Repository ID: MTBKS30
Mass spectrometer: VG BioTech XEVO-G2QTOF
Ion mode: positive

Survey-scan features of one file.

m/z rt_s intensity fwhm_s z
692.162 167 4.6e2 12 -
182.983 167 3.4e2 11 -
320.173 167 1.8e2 7 -
345.086 167 1.8e2 7 -
674.158 168 4.4e2 10 -
121.065 168 4.0e2 7 -
162.055 168 3.4e2 5 -
443.229 168 3.2e2 6 -
452.226 168 2.3e2 7 -
458.241 169 6.1e2 8 -
492.183 169 2.4e2 8 -
127.074 169 2.3e2 13 -
153.114 170 4.6e2 7 -
302.119 170 2.9e2 9 -
273.065 170 2.1e2 8 -
361.102 170 1.9e2 9 -
690.164 170 1.3e2 15 -
512.248 173 2.3e2 8 -
705.208 173 2.0e2 7 -
111.019 173 2.0e2 28 -
137.093 173 1.5e2 11 -
472.246 173 1.4e2 9 -
181.085 174 6.6e2 8 -
487.133 174 3.6e2 10 -
217.161 175 3.1e2 10 -
723.212 175 3.0e2 11 -
364.141 175 2.0e2 9 -
219.174 175 1.9e2 8 -
676.152 175 1.4e2 7 -
167.107 175 1.4e2 8 -
154.992 175 1.3e2 10 -
466.121 175 6.2e2 4 -
689.172 175 3.0e2 7 -
584.234 175 2.9e2 5 -
177.126 175 2.2e2 3 -
1481.397 175 2.1e2 5 -
420.220 175 1.3e2 7 -
137.059 176 5.8e2 8 -
466.140 176 5.4e2 4 -
295.111 176 3.3e2 12 -
800.174 176 2.6e2 4 -
205.122 177 6.1e2 4 -
705.159 177 4.0e2 9 -
407.133 177 3.8e2 5 -
223.137 178 3.7e2 7 -
171.101 178 2.4e2 6 -
165.091 178 4.6e2 8 -
223.132 178 3.3e2 8 -
349.132 178 2.2e2 6 -
155.104 178 1.8e2 8 -
209.120 178 1.7e2 6 -
776.255 178 1.3e2 6 -
225.148 180 6.1e2 7 -
375.183 180 1.7e2 8 -
706.173 180 1.5e2 9 -
544.199 180 6.9e2 5 -
387.202 180 6.1e2 5 -
675.193 180 5.0e2 6 -
691.204 180 3.9e2 6 -
692.175 180 2.8e2 3 -
139.039 180 2.8e2 4 -
346.130 180 2.6e2 5 -
149.095 180 1.7e2 5 -
343.082 180 1.4e2 10 -
197.080 181 3.9e2 4 -
130.158 181 2.5e2 11 -
443.163 181 2.4e2 3 -
675.179 181 2.2e2 13 -
919.269 181 1.5e2 11 -
121.102 181 1.4e2 5 -
409.159 181 1.3e2 6 -
339.107 182 6.1e2 7 -
761.230 182 2.3e2 8 -
318.148 183 5.0e2 4 -
443.222 183 3.9e2 14 -
301.033 183 3.3e2 14 -
153.127 183 3.1e2 3 -
213.122 183 2.0e2 12 -
169.084 183 1.9e2 4 -
144.080 183 1.5e2 4 -
406.196 183 1.3e2 7 -
443.231 184 6.8e2 10 -
362.095 184 1.2e2 9 -
173.133 185 7.9e2 7 -
391.100 185 7.2e2 8 -
337.091 185 5.6e2 7 -
596.171 185 3.5e2 9 -
891.487 185 3.3e2 4 -
427.169 185 2.4e2 7 -
153.125 185 2.2e2 8 -
461.231 185 2.2e2 8 -
762.119 185 1.9e2 8 -
658.173 185 1.4e2 10 -
398.202 186 6.5e2 7 -
371.108 186 1.6e2 12 -
335.123 188 4.3e2 6 -
693.222 188 1.3e2 9 -
295.105 189 5.0e2 7 -
586.251 189 2.7e2 5 -
145.052 189 2.6e2 6 -
125.096 189 1.2e2 15 -
318.138 190 4.7e2 4 -
668.220 190 3.6e2 4 -
169.976 190 1.3e2 5 -
654.253 191 6.9e2 3 -
430.169 191 3.7e2 3 -
402.183 192 7.6e2 4 2
472.247 192 4.1e2 10 -
675.200 192 3.6e2 23 -
217.158 192 2.0e2 12 -
167.108 192 1.6e2 9 -
787.250 193 3.0e2 8 -
127.076 193 1.3e2 29 -
373.121 193 1.3e2 15 -
416.699 193 2.4e2 6 -
393.128 193 2.0e2 9 -
495.212 194 4.0e2 10 2
723.205 194 2.1e2 12 -
457.154 197 6.5e2 4 -
180.104 197 5.1e2 6 -
85.028 197 4.8e2 4 -
422.137 197 2.9e2 9 -
121.064 197 2.4e2 6 -
450.212 197 2.4e2 5 -
1028.443 198 5.9e2 4 -
365.134 198 5.0e2 11 -
1042.425 199 7.7e2 4 1
705.203 199 2.7e2 13 -
723.221 199 2.0e2 10 -
139.041 199 1.7e2 7 -
219.170 199 1.6e2 10 -
501.136 199 1.4e2 12 -
289.083 200 6.3e2 8 -
209.119 200 4.4e2 6 -
590.278 200 3.8e2 6 -
359.173 200 3.8e2 7 -
191.107 200 2.9e2 4 -
406.206 200 1.3e2 10 -
261.085 201 4.8e2 7 -
343.175 201 4.2e2 6 -
422.188 201 2.7e2 9 -
127.112 201 2.2e2 13 -
385.128 201 1.2e2 6 -
137.060 201 6.0e2 7 -
133.101 201 5.6e2 6 -
199.135 201 3.0e2 8 -
169.050 201 2.5e2 11 -
109.101 201 2.4e2 24 -
447.119 201 2.1e2 9 -
758.228 201 1.7e2 5 -
366.140 201 1.5e2 8 -
355.103 204 7.3e2 6 -
179.033 204 6.5e2 4 -
434.272 204 6.2e2 7 -
371.207 204 3.9e2 8 -
125.094 204 2.3e2 12 -
441.189 204 1.5e2 7 -
253.142 204 1.3e2 7 -
207.062 205 3.0e2 8 -
193.122 205 1.5e2 11 -
622.279 206 4.0e2 6 -
550.255 206 2.0e2 8 -
404.192 206 1.9e2 5 -
528.275 206 3.1e2 6 -
211.132 206 3.0e2 7 -
130.966 206 2.5e2 28 -
113.060 208 8.2e2 5 -
179.142 208 7.8e2 5 -
119.085 208 7.3e2 7 -
95.086 208 6.7e2 5 -
549.260 208 4.8e2 13 -
85.064 208 4.3e2 6 -
393.123 208 3.2e2 7 -
121.099 208 3.0e2 10 -
251.162 208 1.8e2 11 -
147.116 209 7.2e2 11 -
219.174 209 5.2e2 8 -
121.101 209 3.2e2 14 -
389.218 209 3.1e2 10 -
167.105 209 2.6e2 17 -
167.069 209 2.0e2 14 -
171.113 209 1.7e2 7 -
153.091 209 1.5e2 14 -
137.095 211 3.8e2 6 -
520.197 211 3.1e2 11 -
843.227 211 2.6e2 7 -
111.020 211 2.5e2 9 -
129.127 211 2.1e2 12 -
750.321 212 5.1e2 9 -
606.265 212 3.7e2 5 -
757.206 212 2.8e2 8 -
110.020 212 2.4e2 9 -
217.162 212 2.1e2 14 -
237.193 212 1.8e2 6 -
477.187 213 6.1e2 9 -
167.109 213 2.8e2 13 -
428.247 213 2.3e2 8 -
145.101 213 1.3e2 21 -
127.035 214 2.4e2 9 -
85.029 214 2.1e2 12 -
